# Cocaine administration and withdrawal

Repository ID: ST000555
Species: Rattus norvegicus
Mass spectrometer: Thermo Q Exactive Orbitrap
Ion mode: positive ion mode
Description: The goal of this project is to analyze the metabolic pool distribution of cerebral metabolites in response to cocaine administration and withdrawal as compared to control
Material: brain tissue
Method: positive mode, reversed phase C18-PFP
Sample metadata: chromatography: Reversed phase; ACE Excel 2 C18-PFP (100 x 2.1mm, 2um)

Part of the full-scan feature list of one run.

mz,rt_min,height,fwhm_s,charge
561.4,4.77,5.7e4,3,-
682.2,4.77,4.2e4,2,-
566.0,4.77,4.2e4,2,1
401.4,4.77,3.6e4,2,-
672.0,4.77,2.9e4,3,-
571.8,4.77,9.0e4,3,-
568.8,4.77,6.9e4,2,-
572.7,4.77,6.2e4,2,1
675.5,4.77,4.3e4,2,1
683.2,4.77,4.0e4,3,1
577.4,4.77,3.2e4,3,-
562.9,4.77,3.1e4,4,-
567.4,4.77,3.1e4,2,-
500.4,4.77,3.0e4,3,-
579.0,4.78,1.0e5,3,1
586.3,4.78,8.9e4,2,1
426.0,4.78,6.3e4,2,1
579.8,4.78,6.0e4,2,-
583.6,4.78,5.1e4,3,1
588.0,4.78,4.3e4,1,-
684.5,4.78,4.2e4,3,-
576.2,4.78,3.8e4,2,-
689.6,4.78,3.0e4,2,-
205.0,4.79,1.1e5,31,-
593.8,4.79,8.6e4,2,-
594.4,4.79,4.8e4,3,-
229.2,4.80,4.1e4,3,-
600.9,4.80,3.4e4,3,-
591.1,4.80,2.8e4,4,-
338.0,4.80,6.6e4,2,-
616.3,4.80,5.1e4,3,1
174.2,4.80,4.4e4,91,-
615.5,4.80,3.2e4,3,-
358.2,4.81,3.4e4,4,-
409.2,4.82,5.7e4,4,-
422.3,4.82,4.0e4,2,-
442.3,4.82,2.8e4,6,-
97.9,4.82,3.6e4,28,-
187.0,4.83,9.4e4,71,-
93.1,4.83,7.9e4,45,-
